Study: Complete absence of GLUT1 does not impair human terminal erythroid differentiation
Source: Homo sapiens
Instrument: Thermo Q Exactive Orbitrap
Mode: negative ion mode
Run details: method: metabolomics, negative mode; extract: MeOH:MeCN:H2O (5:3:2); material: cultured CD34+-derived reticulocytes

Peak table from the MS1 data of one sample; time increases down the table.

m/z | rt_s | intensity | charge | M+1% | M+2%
771.5174 | 134 | 2.2e4 | 1 | 59 | -
427.1820 | 134 | 1.2e4 | - | - | -
309.1378 | 134 | 1.1e4 | - | - | -
263.1648 | 134 | 1.1e4 | - | - | -
285.2067 | 134 | 1.0e4 | - | - | -
285.0827 | 134 | 9.2e3 | - | - | -
833.5184 | 134 | 8.7e3 | - | - | -
525.3097 | 134 | 7.8e3 | - | - | -
421.2807 | 134 | 7.6e3 | - | - | -
403.2882 | 135 | 6.1e4 | - | - | -
716.5232 | 135 | 4.2e4 | - | - | -
467.2316 | 135 | 4.0e4 | - | - | -
446.2410 | 135 | 2.9e4 | - | - | -
223.1696 | 135 | 2.4e4 | - | - | -
797.5329 | 135 | 1.9e4 | - | - | -
354.2025 | 135 | 1.8e4 | - | - | -
597.3674 | 135 | 1.7e4 | - | - | -
136.8973 | 135 | 1.5e4 | - | - | -
818.5885 | 135 | 1.3e4 | - | - | -
317.2118 | 135 | 1.3e4 | - | - | -
582.3776 | 135 | 1.2e4 | - | - | -
462.1169 | 135 | 8.8e3 | - | - | -
470.2865 | 135 | 6.1e3 | - | - | -
267.1963 | 135 | 6.4e3 | - | - | -
528.2726 | 136 | 1.1e4 | - | - | -
335.1501 | 136 | 2.9e4 | - | - | -
591.3899 | 136 | 7.3e3 | - | - | -
113.0592 | 136 | 6.9e3 | - | - | -
687.4111 | 136 | 1.6e4 | - | - | -
159.0650 | 136 | 1.3e4 | - | - | -
150.8882 | 136 | 1.0e4 | - | - | -
671.4162 | 136 | 1.0e4 | - | - | -
167.0189 | 136 | 1.0e4 | - | - | -
311.2587 | 136 | 9.4e3 | - | - | -
85.0278 | 136 | 8.2e3 | - | - | -
327.2538 | 136 | 8.0e3 | - | - | -
522.2012 | 137 | 5.1e4 | - | - | -
505.2110 | 137 | 1.9e4 | - | - | -
459.2054 | 137 | 1.7e4 | - | - | -
241.0384 | 137 | 1.5e4 | - | - | -
373.2774 | 137 | 1.2e4 | - | - | -
427.2182 | 137 | 9.9e3 | - | - | -
241.0624 | 137 | 7.9e3 | - | - | -
273.1343 | 137 | 7.8e3 | - | - | -
287.9939 | 137 | 7.6e3 | - | - | -
364.1864 | 137 | 6.5e3 | - | - | -
417.3033 | 137 | 5.7e3 | - | - | -
149.9931 | 137 | 5.0e3 | - | - | -
873.5642 | 137 | 2.7e4 | - | - | -
823.5488 | 137 | 2.6e4 | 1 | 68 | -
211.1695 | 137 | 1.9e4 | - | - | -
910.4539 | 137 | 1.0e4 | - | - | -
600.1091 | 137 | 1.0e4 | - | - | -
475.3209 | 137 | 9.7e3 | - | - | -
327.2722 | 137 | 8.1e3 | - | - | -
227.0558 | 137 | 7.8e3 | - | - | -
573.0902 | 137 | 7.1e3 | - | - | -
166.0134 | 137 | 6.8e3 | - | - | -
161.9344 | 137 | 6.7e3 | - | - | -
219.1020 | 137 | 5.8e3 | - | - | -
850.4691 | 137 | 5.0e3 | - | - | -
343.2669 | 138 | 3.2e4 | - | - | -
404.2912 | 138 | 1.7e4 | - | - | -
315.2536 | 138 | 1.1e4 | - | - | -
219.0873 | 138 | 7.5e3 | - | - | -
279.2327 | 138 | 6.5e3 | - | - | -
677.4481 | 138 | 6.5e3 | - | - | -
455.2473 | 138 | 2.7e4 | 1 | 27 | -
299.2225 | 138 | 2.6e4 | - | - | -
283.2276 | 138 | 2.3e4 | - | - | -
513.2368 | 138 | 1.6e4 | 1 | 37 | -
688.4929 | 138 | 1.4e4 | - | - | -
527.2528 | 138 | 1.3e4 | - | - | -
792.5284 | 138 | 8.8e3 | - | - | -
433.2625 | 138 | 7.6e3 | - | - | -
840.5743 | 138 | 3.8e4 | - | - | -
602.3331 | 138 | 3.8e4 | - | - | -
249.1855 | 138 | 2.5e4 | - | - | -
575.3139 | 138 | 2.5e4 | - | - | -
405.3037 | 138 | 2.5e4 | - | - | -
264.1602 | 138 | 1.9e4 | - | - | -
345.2828 | 138 | 1.7e4 | - | - | -
330.2911 | 138 | 1.6e4 | - | - | -
404.3279 | 138 | 1.6e4 | - | - | -
481.3018 | 138 | 1.3e4 | - | - | -
701.5347 | 138 | 1.0e4 | - | - | -
745.1378 | 138 | 9.3e3 | - | - | -
368.2180 | 138 | 8.8e3 | - | - | -
612.3310 | 138 | 8.8e3 | - | - | -
216.0125 | 138 | 6.5e3 | - | - | -
859.5326 | 138 | 6.5e3 | - | - | -
117.0178 | 138 | 6.5e3 | - | - | -
227.1646 | 138 | 5.9e3 | - | - | -
136.0389 | 138 | 5.9e3 | - | - | -
485.2707 | 138 | 5.8e3 | - | - | -
97.0643 | 138 | 5.7e3 | - | - | -
131.0699 | 139 | 6.8e3 | - | - | -
239.1284 | 139 | 6.6e3 | - | - | -
529.4653 | 139 | 6.7e4 | 1 | 43 | -
301.1658 | 139 | 1.9e4 | - | - | -
505.3748 | 139 | 1.3e4 | - | - | -
653.3580 | 139 | 5.8e3 | - | - | -
221.0811 | 139 | 5.0e3 | - | - | -
145.0493 | 140 | 1.4e4 | - | - | -
447.0638 | 140 | 1.3e4 | - | - | -
549.3828 | 140 | 6.6e3 | - | - | -
156.9895 | 140 | 5.0e3 | - | - | -
405.2859 | 140 | 1.6e4 | - | - | -
769.5018 | 140 | 1.2e4 | - | - | -
669.4010 | 140 | 1.2e4 | - | - | -
452.2933 | 140 | 1.1e4 | - | - | -
795.5181 | 140 | 1.1e4 | - | - | -
492.9783 | 140 | 9.1e3 | - | - | -
289.1660 | 140 | 8.4e3 | - | - | -
101.0592 | 140 | 7.2e3 | - | - | -
171.0651 | 140 | 6.3e3 | - | - | -
465.3069 | 140 | 1.6e4 | - | - | -
367.2850 | 140 | 1.1e4 | - | - | -
266.1510 | 140 | 8.6e3 | - | - | -
581.3573 | 140 | 8.3e3 | - | - | -
472.2584 | 140 | 8.1e3 | - | - | -
241.1076 | 140 | 6.7e3 | - | - | -
526.2934 | 140 | 6.6e3 | - | - | -
117.0542 | 140 | 6.3e3 | - | - | -
462.1172 | 140 | 5.3e3 | - | - | -
426.1869 | 141 | 2.7e4 | - | - | -
704.5975 | 141 | 1.6e4 | - | - | -
911.5645 | 141 | 1.4e4 | - | - | -
475.3910 | 141 | 1.4e4 | - | - | -
838.4325 | 141 | 1.2e4 | - | - | -
155.0701 | 141 | 1.1e4 | - | - | -
378.3032 | 141 | 9.9e3 | - | - | -
156.0653 | 141 | 9.0e3 | - | - | -
613.5589 | 141 | 8.4e3 | - | - | -
199.0061 | 141 | 6.8e3 | - | - | -
409.2619 | 141 | 1.5e4 | - | - | -
589.3363 | 141 | 1.2e4 | - | - | -
340.2031 | 141 | 7.5e3 | - | - | -
159.1014 | 141 | 6.8e3 | - | - | -
476.3849 | 141 | 6.7e3 | - | - | -
561.4369 | 141 | 6.6e3 | - | - | -
635.4789 | 142 | 4.4e4 | - | - | -
561.2502 | 142 | 1.3e4 | - | - | -
215.0917 | 142 | 1.1e4 | - | - | -
159.0286 | 142 | 7.5e3 | - | - | -
157.0493 | 142 | 7.4e3 | - | - | -
722.4701 | 142 | 6.9e3 | - | - | -
110.9742 | 142 | 6.7e3 | - | - | -
809.5166 | 142 | 6.4e3 | - | - | -
239.0767 | 142 | 3.2e4 | - | - | -
455.2774 | 142 | 1.2e4 | - | - | -
135.0491 | 142 | 6.2e3 | - | - | -
515.1527 | 143 | 1.8e4 | - | - | -
561.1584 | 143 | 6.7e4 | 1 | 46 | -
575.1743 | 143 | 5.6e4 | 1 | 41 | -
727.4426 | 143 | 2.6e4 | - | - | -
417.2678 | 143 | 6.7e3 | - | - | -
168.0291 | 143 | 5.6e3 | - | - | -
271.2276 | 143 | 4.2e4 | - | - | -
136.8973 | 143 | 2.9e4 | - | - | -
361.2776 | 143 | 1.3e4 | - | - | -
150.8883 | 143 | 1.3e4 | - | - | -
118.8982 | 143 | 1.3e4 | - | - | -
197.0134 | 143 | 1.2e4 | - | - | -
219.1748 | 143 | 1.1e4 | - | - | -
133.9903 | 143 | 9.5e3 | - | - | -
765.5591 | 143 | 9.0e3 | - | - | -
705.4786 | 143 | 8.5e3 | - | - | -
99.0435 | 143 | 8.0e3 | - | - | -
68.0125 | 143 | 7.8e3 | - | - | -
72.9914 | 143 | 6.9e3 | - | - | -
331.2839 | 143 | 6.6e3 | - | - | -
734.5534 | 143 | 6.6e3 | - | - | -
301.2170 | 144 | 5.0e4 | - | - | -
243.0529 | 144 | 4.3e4 | - | - | -
377.2728 | 144 | 3.0e4 | - | - | -
285.0649 | 144 | 2.5e4 | - | - | -
227.0215 | 144 | 2.4e4 | - | - | -
225.0614 | 144 | 2.2e4 | - | - | -
723.4784 | 144 | 2.1e4 | - | - | -
469.2829 | 144 | 2.0e4 | - | - | -
816.5317 | 144 | 1.6e4 | - | - | -
773.5324 | 144 | 1.1e4 | - | - | -
92.0201 | 144 | 9.6e3 | - | - | -
713.4906 | 144 | 8.5e3 | - | - | -
313.2172 | 144 | 5.8e4 | 1 | 20 | -
590.3824 | 144 | 1.4e4 | - | - | -
672.4525 | 144 | 1.3e4 | - | - | -
251.2013 | 144 | 2.1e4 | - | - | -
339.3264 | 144 | 2.1e4 | - | - | -
397.3323 | 144 | 1.8e4 | - | - | -
201.0759 | 144 | 7.9e3 | - | - | -
367.2435 | 144 | 7.7e3 | - | - | -
689.4961 | 144 | 5.7e3 | - | - | -
169.0647 | 145 | 1.2e4 | - | - | -
725.9946 | 145 | 1.0e4 | - | - | -
726.5426 | 145 | 7.9e3 | - | - | -
289.0867 | 145 | 7.1e3 | - | - | -
825.5500 | 145 | 5.8e3 | - | - | -
771.5184 | 146 | 2.4e4 | 1 | 43 | -
